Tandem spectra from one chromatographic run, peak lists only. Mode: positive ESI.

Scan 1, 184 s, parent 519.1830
-----
(519.1821) 1.00
(194.1597) 0.09
-----

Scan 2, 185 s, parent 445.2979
-----
(333.0964) 0.96
(296.1933) 0.25
(256.1529) 0.08
(241.0689) 0.25
(220.9725) 1.00
-----

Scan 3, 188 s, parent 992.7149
-----
(992.7091) 0.67
(975.6724) 0.03
(435.2948) 0.04
(367.2711) 0.03
(233.1716) 0.04
(203.1260) 0.07
(175.1310) 0.04
(145.0833) 0.05
(117.0903) 0.04
(87.0445) 1.00
-----

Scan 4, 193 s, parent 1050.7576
-----
(1050.7532) 0.69
(1034.7429) 0.06
(377.2575) 0.03
(316.1640) 0.03
(261.1712) 0.05
(203.1254) 0.14
(159.1378) 0.11
(145.0836) 0.18
(117.0921) 0.09
(87.0434) 1.00
(87.0151) 0.04
-----

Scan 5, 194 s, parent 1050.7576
-----
(1050.7505) 1.00
(1033.7301) 0.05
(590.3176) 0.08
(541.3300) 0.01
(425.3221) 0.01
(255.1936) 0.06
(203.1282) 0.09
(115.0753) 0.12
(101.0966) 0.01
(87.0449) 0.44
-----

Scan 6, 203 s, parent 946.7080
-----
(946.7031) 0.81
(489.2078) 0.10
(465.3344) 0.22
(331.2415) 0.07
(291.2183) 0.07
(216.1634) 0.11
(157.1218) 1.00
(117.0910) 0.71
(115.0773) 0.11
(104.1045) 0.31
(99.0806) 0.31
(90.8970) 0.30
-----

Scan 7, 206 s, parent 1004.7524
-----
(1004.7475) 1.00
(987.7197) 0.05
(981.7567) 0.05
(974.9891) 0.06
(299.2190) 0.05
(233.1711) 0.13
(175.1325) 0.22
(159.1367) 0.08
-----

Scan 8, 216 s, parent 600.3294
-----
(583.4379) 0.03
(541.3083) 0.06
(540.3030) 0.05
(519.3254) 0.26
(518.3221) 1.00
(459.2506) 0.05
(437.2040) 0.31
(198.9702) 0.04
(175.1312) 0.03
(104.1071) 0.33
(86.0970) 0.02
-----

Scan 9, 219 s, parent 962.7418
-----
(962.7322) 1.00
(946.7177) 0.03
(945.7168) 0.01
(639.4691) 0.01
(572.3680) 0.02
(519.3181) 0.01
(509.3720) 0.03
(509.3367) 0.02
(476.2729) 0.01
(349.2581) 0.02
(347.2784) 0.01
(326.3761) 0.02
(289.2344) 0.01
(173.1544) 0.21
(117.0901) 0.02
(116.1143) 0.01
-----

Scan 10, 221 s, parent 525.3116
-----
(525.3090) 1.00
(509.3946) 0.03
(483.2670) 0.01
(482.2630) 0.18
(464.2479) 0.10
(327.2023) 0.02
(315.2873) 0.02
(184.0705) 0.02
(86.0968) 0.01
-----

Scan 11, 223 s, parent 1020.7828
-----
(1020.7744) 1.00
(1003.7362) 0.01
(535.2985) 0.01
(534.2950) 0.07
(231.1969) 0.06
(173.1524) 0.12
(117.0930) 0.02
-----

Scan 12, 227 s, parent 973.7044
-----
(488.3559) 0.15
(487.3526) 1.00
(470.3484) 0.04
(469.3436) 0.19
(347.3311) 0.02
(346.3337) 0.19
(133.0863) 0.03
(62.0599) 0.03
-----

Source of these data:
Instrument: 6560 Q-TOF LC/MS
Study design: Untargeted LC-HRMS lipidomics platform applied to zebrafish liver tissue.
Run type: pooled QC
Project: Lipidomics of zebrafish liver tissues
Keywords: lipidomics
